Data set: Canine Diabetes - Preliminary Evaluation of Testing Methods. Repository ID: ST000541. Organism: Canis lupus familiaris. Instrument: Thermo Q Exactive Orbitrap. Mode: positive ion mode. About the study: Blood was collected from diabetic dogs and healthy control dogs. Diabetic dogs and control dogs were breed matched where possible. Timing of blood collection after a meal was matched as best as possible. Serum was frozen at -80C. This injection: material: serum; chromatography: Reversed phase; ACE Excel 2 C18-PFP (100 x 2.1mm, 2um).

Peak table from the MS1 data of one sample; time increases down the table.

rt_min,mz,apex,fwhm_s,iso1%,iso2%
14.81,463.129,5.1e5,4,44,32
14.81,480.156,4.5e5,3,40,26
14.81,319.283,3.4e5,3,19,-
14.81,341.265,3.1e5,3,-,-
14.81,485.112,2.1e5,4,36,-
14.81,223.063,1.6e5,4,-,-
14.81,190.071,1.4e5,4,-,-
14.81,297.082,8.6e4,5,-,-
14.82,87.092,8.7e4,5,-,-
14.83,399.307,4.4e5,9,22,-
14.83,377.325,3.9e5,7,23,-
14.85,286.310,3.0e5,5,20,-
14.87,89.008,5.4e5,9,-,-
14.87,70.991,1.5e5,5,-,-
14.87,92.006,8.7e4,4,-,-
14.88,103.086,4.4e5,8,-,-
14.88,424.341,1.7e5,5,30,-
14.91,70.991,1.6e5,5,-,-
14.91,275.257,1.4e5,3,-,-
14.91,297.240,9.4e4,4,-,-
14.91,131.022,8.7e4,28,-,-
14.92,355.281,5.5e5,6,24,-
14.92,333.299,4.0e5,7,21,-
14.92,91.008,3.2e5,11,-,-
14.92,92.503,2.6e5,5,-,-
14.92,126.103,2.4e5,14,-,-
14.92,140.082,2.1e5,15,-,-
14.92,151.097,1.3e5,19,-,-
14.92,111.986,1.0e5,19,-,-
14.92,153.113,9.6e4,9,-,-
14.92,115.086,9.0e4,10,-,-
14.92,156.076,8.2e4,6,-,-
14.93,71.084,9.6e4,7,-,-
14.93,92.006,9.6e4,5,-,-
14.95,299.256,1.4e5,3,-,-
14.95,135.066,8.2e4,4,-,-
14.95,114.518,7.9e4,7,-,-
14.96,111.038,5.6e5,8,-,-
14.96,71.085,3.6e5,5,-,-
14.96,277.169,2.2e5,3,-,-
14.96,304.298,2.1e5,4,-,-
14.96,574.575,1.6e5,4,-,-
14.96,83.080,1.3e5,9,-,-
14.96,85.101,1.1e5,4,-,-
14.96,112.050,1.0e5,6,-,-
14.97,120.025,9.4e5,11,-,-
14.97,89.008,4.6e5,5,-,-
14.97,121.023,4.0e5,11,-,-
14.97,109.022,3.2e5,14,-,-
14.97,84.057,1.8e5,8,-,-
14.97,141.528,1.1e5,14,-,-
14.97,243.181,9.7e4,5,-,-
14.98,785.587,1.1e5,160,-,-
15.00,110.023,3.2e5,124,-,-
15.00,91.005,1.3e5,17,-,-
15.00,120.527,1.1e5,10,-,-
15.01,111.519,8.8e5,56,-,-
15.01,241.215,9.3e4,6,-,-
15.02,111.116,1.8e5,4,-,-
15.02,424.777,1.0e5,5,-,-
15.03,199.169,3.7e5,4,-,-
15.03,289.273,1.0e5,7,-,-
15.06,89.507,5.0e5,11,-,-
15.06,81.045,2.6e5,37,-,-
15.07,299.257,1.4e5,4,-,-
15.08,89.008,5.3e5,8,-,-
15.08,768.589,1.5e5,163,-,-
15.10,399.307,1.2e5,8,-,-
15.11,371.182,2.1e5,3,-,-
15.11,349.200,2.1e5,3,-,-
15.11,366.226,9.9e4,3,-,-
15.14,89.507,4.0e5,5,-,-
15.14,300.289,2.8e5,4,21,-
15.15,434.762,2.6e5,137,-,-
15.20,125.096,3.3e5,4,-,-
15.20,443.240,1.9e5,4,-,-
15.20,70.991,1.4e5,5,-,-
15.20,438.284,1.4e5,4,-,-
15.20,279.158,1.4e5,5,-,-
15.21,103.086,4.3e5,6,-,-
15.21,81.045,2.8e5,8,-,-
15.23,149.023,1.4e5,5,-,-
15.23,438.378,8.9e4,5,-,-
15.24,407.278,5.2e5,3,27,-
15.24,91.008,2.8e5,8,-,-
15.24,429.260,2.5e5,4,33,-
15.24,424.305,1.2e5,3,-,-
15.28,356.351,2.4e5,4,24,-
15.31,74.060,3.8e5,32,-,-
15.31,110.990,2.9e5,35,-,-
15.32,70.991,1.4e5,5,-,-
15.32,394.352,1.2e5,5,13,-
15.32,92.006,1.0e5,8,-,-
15.35,91.008,2.4e5,7,-,-
15.36,356.351,2.1e5,4,-,-
15.36,111.054,1.9e5,6,-,-
15.36,338.341,1.5e5,5,-,-
15.38,92.503,2.9e5,31,-,-
15.41,89.008,4.2e5,11,-,-
15.41,92.006,1.1e5,6,-,-
15.43,91.008,3.1e5,10,-,-
15.43,434.264,2.4e5,132,-,-
15.43,350.326,1.7e5,4,-,-
15.43,100.014,1.6e5,86,-,-
15.45,279.231,1.4e5,4,-,-
15.45,335.150,1.3e5,4,-,-
15.46,81.520,2.4e5,32,-,-
15.46,95.060,1.9e5,82,-,-
15.46,96.055,1.0e5,9,-,-
15.48,794.605,2.2e5,155,53,-
15.48,279.158,1.5e5,4,-,-
15.48,407.278,1.4e5,4,-,-
15.48,149.023,1.3e5,4,-,-
15.48,429.261,1.2e5,3,-,-
15.48,94.040,9.9e4,4,-,-
15.49,89.507,4.0e5,37,-,-
15.49,70.991,1.6e5,18,-,-
15.51,108.518,2.1e5,142,-,-
15.51,92.006,1.2e5,5,-,-
15.53,112.050,1.2e5,29,-,-
15.55,89.008,4.1e5,11,-,-
15.59,311.294,1.1e5,3,-,-
15.63,114.518,8.3e4,9,-,-
15.64,89.008,4.0e5,4,-,-
15.67,554.175,9.2e5,4,44,40
15.67,371.100,2.7e5,4,34,26
15.67,87.092,2.5e5,5,-,-
15.67,519.138,1.7e5,4,54,35
15.67,559.130,1.6e5,4,-,-
15.67,560.131,1.1e5,4,-,-
15.67,223.063,9.1e4,4,-,-
15.67,537.149,9.0e4,4,-,-
15.68,92.006,1.3e5,12,-,-
15.69,286.906,8.2e4,143,-,-
15.70,112.050,1.2e5,5,-,-
15.70,101.034,1.1e5,6,-,-
15.70,423.263,8.8e4,58,-,-
15.72,89.008,4.0e5,4,-,-
15.72,81.520,1.7e5,14,-,-
15.72,93.503,8.6e4,39,-,-
15.73,389.268,9.6e4,10,-,-
15.73,442.407,8.8e4,48,24,-
15.73,235.205,8.0e4,5,-,-
15.74,435.232,9.1e5,99,-,-
15.77,270.278,1.9e5,4,-,-
15.77,92.006,9.9e4,15,-,-
15.78,91.008,3.3e5,4,-,-
15.78,92.503,2.7e5,12,-,-
15.79,74.060,4.2e5,27,-,-
15.79,367.188,1.9e5,4,-,-
15.80,114.016,9.8e5,241,-,-
15.80,127.112,5.0e5,3,-,-
15.80,427.244,4.1e5,3,-,-
15.80,422.290,3.8e5,3,36,-
15.80,111.051,3.2e5,76,-,-
15.80,405.263,2.9e5,3,28,-
15.80,112.048,1.3e5,12,-,-
15.80,258.911,8.8e4,76,-,-
15.80,109.101,8.0e4,4,-,-
15.82,92.503,2.8e5,5,-,-
15.82,114.518,8.7e4,11,-,-
15.83,99.055,6.8e5,7,6,-
15.83,128.118,4.8e5,9,-,-
15.83,140.082,4.2e5,9,-,-
15.83,123.079,2.5e5,3,-,-
15.83,108.068,2.2e5,3,-,-
15.83,112.087,2.0e5,12,-,-
15.83,142.097,1.4e5,13,-,-
15.83,144.113,1.1e5,54,-,-
15.83,167.093,8.2e4,14,-,-
15.84,103.086,5.9e5,7,6,-
15.84,126.102,4.6e5,9,7,-
15.84,81.045,4.3e5,11,-,-
15.84,122.071,4.3e5,16,-,-
15.84,97.076,4.2e5,187,-,-
15.84,128.082,3.0e5,8,-,-
15.84,87.092,2.4e5,4,-,-
15.84,101.034,1.7e5,7,-,-
15.84,163.098,1.7e5,16,-,-
15.84,153.113,1.7e5,13,-,-
15.84,174.090,1.2e5,5,-,-
15.84,156.076,1.2e5,5,-,-
15.84,138.066,1.1e5,8,-,-
15.84,129.066,8.6e4,100,-,-
15.84,96.068,8.1e4,4,-,-
15.84,130.097,7.9e4,57,-,-
15.87,89.008,4.0e5,11,-,-
15.87,284.910,2.1e5,193,-,-
15.87,70.991,1.8e5,11,-,-
15.87,78.999,1.0e5,27,-,-
15.87,93.503,9.7e4,17,-,-
15.88,140.995,2.9e5,227,-,-
15.88,400.341,1.1e5,6,37,-
15.91,92.503,2.2e5,3,-,-
15.92,352.177,6.7e5,4,21,37
15.92,81.520,1.4e5,6,-,-
15.92,255.231,1.0e5,5,-,-
15.93,836.614,9.5e5,128,-,-
15.93,452.239,2.6e5,39,25,-
15.95,436.231,1.8e5,95,-,-
15.97,305.247,3.0e5,3,-,-
15.97,111.053,2.6e5,8,-,-
15.97,361.166,2.1e5,4,-,-
15.98,111.519,7.3e5,9,-,-
15.98,84.064,6.5e5,36,-,-
15.98,74.060,3.6e5,19,-,-
15.98,70.991,1.6e5,17,-,-
15.99,256.263,8.9e5,4,18,-
16.01,92.503,2.9e5,10,-,-
16.02,315.252,4.5e5,5,20,-
16.02,332.279,1.1e5,4,-,-
16.02,337.234,1.1e5,5,-,-
16.02,92.006,1.1e5,8,-,-
16.03,256.915,2.0e5,68,-,-
16.03,256.299,1.1e5,7,-,-
16.06,426.357,3.9e5,7,29,-
16.06,331.283,1.4e5,4,-,-
16.06,269.226,1.3e5,4,-,-
16.06,227.015,8.7e4,73,-,-
16.07,255.645,2.3e5,4,26,-
16.07,92.006,1.5e5,11,-,-
16.07,160.983,1.4e5,75,-,-
16.07,256.642,1.1e5,4,-,-
16.07,235.131,1.0e5,4,-,-
16.07,114.518,9.0e4,17,-,-
16.08,282.278,3.8e5,5,22,-
16.08,389.267,1.5e5,4,-,-
16.08,111.055,1.1e5,11,-,-
16.08,429.262,8.8e4,4,-,-
16.09,89.008,4.0e5,8,-,-
16.11,142.991,1.2e5,108,-,-
16.12,90.504,4.4e5,205,-,-
16.12,89.507,3.6e5,21,-,-
16.13,127.111,5.1e5,5,-,-
16.13,422.290,1.2e5,4,-,-
16.13,427.244,1.1e5,3,-,-
16.15,93.503,9.5e4,20,-,-
16.17,112.050,1.2e5,11,-,-
16.18,100.510,8.8e5,275,-,-
16.20,111.051,3.2e5,29,-,-
16.20,92.503,2.8e5,10,-,-
16.20,78.999,1.1e5,12,-,-
16.20,207.017,9.7e4,117,-,-
16.21,113.107,8.1e4,8,-,-
16.22,281.247,3.7e5,5,-,-
16.22,782.565,3.2e5,14,44,-
16.22,110.991,2.5e5,7,-,-
16.22,263.236,1.5e5,4,-,-
16.22,858.597,1.1e5,7,58,-
16.22,341.160,9.2e4,5,-,-
16.23,81.045,5.2e5,6,-,-
16.23,99.092,1.1e5,5,-,-
16.25,87.055,2.3e5,7,-,-
16.25,111.985,1.1e5,13,-,-
16.26,81.520,1.6e5,8,-,-
16.26,121.015,9.1e4,16,-,-
16.27,837.618,5.0e5,129,-,-
16.27,91.008,3.5e5,17,-,-
16.27,70.991,1.8e5,9,-,-
16.29,282.278,1.2e5,7,15,-
16.30,89.008,4.2e5,15,-,-
16.31,423.249,2.2e5,8,40,45
16.34,269.226,6.0e5,4,22,-
16.34,74.060,3.5e5,8,-,-
16.35,128.118,5.3e5,16,-,-
16.35,126.066,1.1e5,20,-,-
16.35,131.081,9.5e4,5,-,-
16.35,86.079,9.4e4,7,-,-
16.36,89.507,3.0e5,9,-,-
16.37,111.054,2.2e5,11,-,-
16.37,114.518,9.1e4,36,-,-
16.39,81.520,1.5e5,6,-,-
16.39,445.334,1.0e5,23,31,-
16.40,91.008,3.3e5,3,-,-
16.41,100.011,1.5e5,111,-,-
16.41,112.050,1.3e5,4,-,-
16.41,92.006,1.1e5,14,-,-
16.42,405.263,7.7e4,6,-,-
16.45,89.507,3.1e5,5,-,-
16.45,772.582,1.5e5,128,-,-
16.46,92.503,2.8e5,17,-,-
16.47,258.911,8.2e4,31,-,-
16.47,111.142,8.2e4,5,-,-
16.50,113.071,9.6e5,6,-,-
16.50,89.008,3.5e5,6,-,-
16.50,123.079,2.2e5,5,-,-
16.50,108.068,1.8e5,6,-,-
16.50,506.361,1.5e5,30,-,-
16.50,101.509,1.4e5,85,-,-
16.50,115.086,1.3e5,61,-,-
16.50,92.006,1.3e5,9,-,-
16.50,101.034,1.2e5,6,-,-
16.50,174.090,9.7e4,5,-,-
16.51,111.091,3.4e5,84,-,-
16.51,87.092,2.1e5,7,-,-
16.51,115.050,9.4e4,6,-,-
16.51,99.092,8.4e4,9,-,-
16.53,103.050,2.7e5,515,-,-
16.53,81.520,1.5e5,5,-,-
16.53,397.382,8.3e4,13,-,-
16.54,435.264,1.2e5,40,-,-
16.55,423.763,9.2e4,14,-,-
16.56,89.008,3.7e5,13,-,-
16.56,91.008,3.4e5,12,-,-
16.56,153.127,9.2e4,49,-,-
16.58,93.503,9.5e4,11,-,-
16.60,92.503,3.0e5,13,-,-
16.60,81.520,1.6e5,5,-,-
16.60,177.113,1.2e5,110,-,-
16.60,78.999,8.9e4,27,-,-
16.61,149.023,1.9e5,8,-,-
16.61,413.264,1.6e5,6,26,-
16.61,285.645,1.5e5,7,44,-
16.62,92.006,9.3e4,4,-,-
16.65,789.612,4.1e5,117,-,-
16.65,141.983,2.7e5,212,-,-
16.65,814.620,2.0e5,77,-,-
16.65,81.520,1.5e5,7,-,-
16.65,286.643,9.6e4,7,-,-
16.66,70.991,2.0e5,24,-,-
16.66,139.098,9.9e4,6,-,-
16.66,773.586,8.4e4,62,-,-
16.68,628.193,6.5e5,4,58,44
16.68,421.763,4.6e5,45,49,-
16.68,422.762,2.3e5,45,46,-
16.68,112.051,1.0e5,4,-,-
16.69,139.988,7.3e5,226,-,-
16.69,633.148,1.1e5,4,52,-
16.72,85.076,5.8e5,3,-,-
16.74,358.367,3.9e5,7,25,-
16.74,762.590,2.3e5,139,-,-
16.74,784.583,2.0e5,170,-,-
16.74,744.591,1.0e5,45,-,-
16.75,70.991,2.0e5,17,-,-
16.75,98.961,8.7e4,52,-,-
16.77,226.180,8.6e4,3,-,-
16.78,91.008,3.5e5,14,-,-
16.78,131.493,1.0e5,22,-,-
16.78,83.040,7.9e4,28,-,-
16.78,94.045,7.8e4,16,-,-
16.79,89.507,4.1e5,30,-,-
16.79,134.032,1.9e5,33,-,-
16.80,89.008,3.1e5,16,-,-
16.80,807.571,1.4e5,34,-,-
16.81,758.568,3.8e5,181,-,-
16.81,111.051,3.2e5,31,-,-
16.81,434.264,2.8e5,45,-,-
16.81,90.977,2.0e5,33,-,-
16.81,325.937,9.5e4,33,-,-
16.81,130.533,9.2e4,13,-,-
16.81,228.268,8.0e4,28,-,-
16.81,100.076,7.9e4,36,-,-
16.82,185.989,3.1e5,109,-,-
16.84,121.051,1.2e5,41,-,-
16.85,813.614,7.3e5,129,-,-
16.85,806.567,2.8e5,35,-,-
16.85,838.625,2.3e5,117,-,-
16.85,111.066,1.6e5,33,-,-
16.85,734.568,1.2e5,55,-,-
16.85,770.602,8.3e4,80,-,-
16.87,143.958,2.6e5,190,-,-
16.87,430.379,1.8e5,32,-,-
16.87,102.536,1.5e5,29,-,-
16.87,790.618,9.3e4,70,-,-
16.87,769.592,7.7e4,9,-,-
16.88,103.955,1.8e5,33,-,-
16.88,187.983,1.5e5,45,-,-
16.88,137.107,1.0e5,26,-,-
16.88,94.040,9.8e4,11,-,-
16.88,190.978,9.4e4,64,-,-
16.88,130.035,7.8e4,25,-,-
16.89,188.978,3.9e5,46,-,-
16.89,81.045,3.5e5,7,-,-
16.89,92.006,1.2e5,20,-,-
16.91,94.065,1.5e5,37,-,-
16.91,797.624,8.0e4,11,-,-
16.92,759.571,1.8e5,168,-,-
16.92,182.022,1.7e5,29,-,-
16.92,174.956,1.3e5,85,-,-
16.92,145.954,1.2e5,118,-,-
16.93,228.007,7.8e5,29,11,14
16.93,165.113,4.7e5,111,-,-
16.93,123.091,3.2e5,79,-,-
16.93,143.081,2.9e5,158,-,-
16.93,109.022,2.8e5,109,-,-
16.93,140.068,2.4e5,23,-,-
16.93,122.096,1.9e5,38,-,-
16.93,119.060,1.5e5,19,-,-
16.93,133.076,1.0e5,33,-,-
16.93,330.203,9.6e4,36,21,-
16.93,162.102,8.2e4,14,-,-
16.93,839.631,7.8e4,14,-,-
16.94,125.082,5.3e5,135,-,-
16.94,108.081,2.0e5,24,-,-
16.94,796.623,1.5e5,117,-,-
16.94,141.528,1.4e5,82,-,-
16.94,230.139,1.1e5,39,-,-
16.94,699.598,8.6e4,19,-,-
16.94,442.407,7.8e4,15,20,-
16.95,183.010,1.1e5,29,-,-
